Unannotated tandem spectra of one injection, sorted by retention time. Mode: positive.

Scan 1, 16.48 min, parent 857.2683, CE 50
	725.9280: 82
	790.4708: 100

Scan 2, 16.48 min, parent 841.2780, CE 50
	1183.6117: 100
	1455.9634: 97

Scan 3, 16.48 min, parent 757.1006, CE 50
	84.0807: 60
	86.0961: 31
	110.0714: 100
	120.0810: 43
	479.3312: 27
	568.2892: 27
	594.8512: 33

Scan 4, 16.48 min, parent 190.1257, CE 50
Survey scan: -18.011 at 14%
	85.0839: 45
	190.1266: 100

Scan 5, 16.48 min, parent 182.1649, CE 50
	42.3662: 100
	51.1959: 79
	61.1526: 69
	61.2848: 76
	64.3333: 83
	76.0550: 77
	160.5819: 77

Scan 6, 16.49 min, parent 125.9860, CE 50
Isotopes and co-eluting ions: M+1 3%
	47.5758: 62
	84.9596: 61
	108.0450: 100

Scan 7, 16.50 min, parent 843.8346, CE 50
	1054.5812: 100
	1704.9937: 77
	1979.6830: 72
	2498.7935: 77

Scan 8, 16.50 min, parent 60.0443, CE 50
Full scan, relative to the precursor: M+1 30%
	42.0337: 2
	43.0178: 34
	60.0444: 100

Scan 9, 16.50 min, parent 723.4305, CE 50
	405.5461: 86
	459.1972: 87
	486.8303: 94
	498.6517: 65
	520.3504: 80
	526.7732: 68
	553.6016: 71
	556.8994: 75
	584.0669: 100
	607.2610: 85
	659.9273: 78

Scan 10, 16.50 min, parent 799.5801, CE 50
	408.7126: 81
	433.5038: 78
	454.2742: 76
	514.5225: 96
	517.6279: 100
	520.6321: 77
	524.1163: 81
	525.2797: 83
	589.3252: 91
	625.0115: 73
	633.5398: 90
	696.6060: 89
	704.1746: 84
	712.8456: 75
	769.0981: 81
	793.7501: 94

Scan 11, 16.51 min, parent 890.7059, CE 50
	471.3466: 92
	828.4430: 91
	871.1332: 100

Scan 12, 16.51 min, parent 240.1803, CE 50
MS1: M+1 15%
	146.0509: 59
	154.3848: 61
	228.4288: 100

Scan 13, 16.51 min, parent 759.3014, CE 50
	759.7100: 100
	759.8883: 59

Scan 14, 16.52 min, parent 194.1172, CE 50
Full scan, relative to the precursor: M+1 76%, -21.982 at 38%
	58.0653: 24
	78.0858: 7
	107.0493: 28
	135.0439: 100
	194.1177: 53

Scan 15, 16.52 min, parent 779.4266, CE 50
	562.2985: 100

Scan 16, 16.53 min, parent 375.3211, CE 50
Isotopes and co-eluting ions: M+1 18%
	70.3620: 56
	116.2475: 63
	139.9834: 71
	195.1466: 61
	213.4710: 52
	228.4202: 100
	233.4788: 50
	277.9022: 54
	304.5228: 59

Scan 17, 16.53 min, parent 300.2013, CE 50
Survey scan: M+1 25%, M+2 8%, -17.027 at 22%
	50.9873: 100
	83.0574: 98
	179.8004: 83
	193.8157: 79
	246.8942: 87
	278.8176: 88

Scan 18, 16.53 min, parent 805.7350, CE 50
	94.4781: 45
	96.3376: 46
	97.7325: 42
	110.0715: 100
	227.5543: 65
	403.8516: 48

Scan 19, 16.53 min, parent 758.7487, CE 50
	84.0809: 48
	86.0964: 59
	110.0715: 100
	120.0816: 47
	129.1029: 45
	197.0230: 31
	266.8172: 29
	346.2835: 31
	470.9754: 33
	574.2358: 37

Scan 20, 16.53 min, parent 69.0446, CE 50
	43.7632: 11
	69.0447: 100

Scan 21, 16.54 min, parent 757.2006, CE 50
	431.3869: 75
	433.8819: 71
	434.2789: 92
	443.4933: 87
	475.6159: 71
	477.2094: 68
	501.5249: 66
	507.3984: 69
	508.5134: 100
	521.0524: 81
	521.1629: 74
	525.2221: 74
	558.0903: 77
	559.6357: 71
	719.6766: 71
	730.9845: 93

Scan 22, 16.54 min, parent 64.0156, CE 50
	41.6876: 99
	50.6961: 100

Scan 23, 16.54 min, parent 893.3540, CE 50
	452.5370: 98
	473.1186: 100

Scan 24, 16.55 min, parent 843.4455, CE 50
	542.8932: 100

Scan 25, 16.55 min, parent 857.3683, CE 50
	725.9386: 100

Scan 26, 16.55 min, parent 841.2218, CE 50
	841.1082: 100
	879.4565: 85

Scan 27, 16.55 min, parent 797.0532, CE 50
	418.1872: 87
	428.1588: 84
	429.7988: 73
	443.3310: 73
	493.1031: 100
	523.1425: 95
	576.9880: 72
	588.1272: 70
	685.8154: 98
	688.2985: 76
	741.2330: 93

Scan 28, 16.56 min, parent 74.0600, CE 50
	46.0651: 100
	74.0600: 9

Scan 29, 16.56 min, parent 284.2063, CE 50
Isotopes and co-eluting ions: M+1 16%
	91.9058: 82
	96.3194: 83
	112.5025: 88
	210.4853: 78
	224.2799: 100

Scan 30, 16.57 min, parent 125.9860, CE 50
	40.3671: 56
	42.7623: 51
	46.0927: 46
	52.1148: 52
	69.5167: 56
	84.9596: 100
	108.0443: 98

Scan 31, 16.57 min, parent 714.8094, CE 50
	496.8157: 100

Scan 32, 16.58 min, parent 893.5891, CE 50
	419.4338: 100
	713.6441: 90

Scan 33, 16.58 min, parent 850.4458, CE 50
	110.0711: 100
	141.1029: 22
	461.1239: 22
	732.1513: 23
	788.2735: 21

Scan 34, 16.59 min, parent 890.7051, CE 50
	524.2433: 100

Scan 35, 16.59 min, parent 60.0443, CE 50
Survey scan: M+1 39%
	42.0338: 2
	43.0178: 36
	60.0443: 100

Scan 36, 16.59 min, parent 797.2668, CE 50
	609.9813: 100

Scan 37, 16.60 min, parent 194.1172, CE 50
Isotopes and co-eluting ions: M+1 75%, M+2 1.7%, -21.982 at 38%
	58.0651: 33
	64.9712: 8
	107.0493: 27
	135.0442: 100
	194.1175: 59

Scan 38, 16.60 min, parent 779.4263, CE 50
	461.7666: 100

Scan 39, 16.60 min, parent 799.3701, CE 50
	451.6487: 93
	692.4816: 100

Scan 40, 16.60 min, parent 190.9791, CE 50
	44.0303: 49
	45.4525: 51
	84.8323: 56
	86.5931: 51
	102.7544: 58
	105.9629: 100
	152.2657: 52

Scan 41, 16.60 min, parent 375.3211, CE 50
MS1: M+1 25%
	54.5310: 90
	65.7996: 91
	84.8125: 82
	86.8987: 89
	98.6349: 97
	140.1770: 98
	150.3178: 100
	212.4524: 84

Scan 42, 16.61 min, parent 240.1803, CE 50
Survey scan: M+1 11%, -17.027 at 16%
	71.3615: 79
	75.7187: 100
	82.4222: 86
	107.1947: 83

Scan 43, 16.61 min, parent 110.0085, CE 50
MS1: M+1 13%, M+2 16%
	40.1446: 89
	43.6436: 100
	49.2079: 87
	51.1791: 83

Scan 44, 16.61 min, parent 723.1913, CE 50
	84.0807: 78
	110.0718: 100
	132.9565: 32
	164.1914: 38
	236.1767: 42

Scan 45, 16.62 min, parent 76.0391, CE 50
	50.4126: 37
	55.6705: 36
	72.8064: 31
	76.0394: 100

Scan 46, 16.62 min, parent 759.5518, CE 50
	416.6420: 66
	439.1143: 63
	496.6286: 76
	565.9238: 67
	570.5758: 70
	593.6315: 72
	608.1169: 85
	622.2191: 100
	630.7091: 69
	663.0414: 79
	721.1187: 76
	723.4850: 75

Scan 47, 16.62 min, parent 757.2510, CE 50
	747.1993: 100

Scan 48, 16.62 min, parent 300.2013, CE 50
	94.8811: 90
	215.8825: 89
	231.0068: 100

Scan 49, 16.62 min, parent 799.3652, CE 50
	440.0657: 100
	550.4595: 91

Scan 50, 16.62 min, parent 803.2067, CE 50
	84.0807: 49
	86.0964: 62
	110.0713: 100
	724.0542: 37

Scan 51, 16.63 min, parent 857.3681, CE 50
	913.7002: 95
	913.9106: 100
	1559.6851: 70

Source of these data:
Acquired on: Thermo Orbitrap Exploris 240
Run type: pooled QC
Sample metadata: material: Red blood cells; chromatography: HILIC; Atlantis Premier BEH Z-HILIC (100 x 2.1mm, 1.7um)
Title: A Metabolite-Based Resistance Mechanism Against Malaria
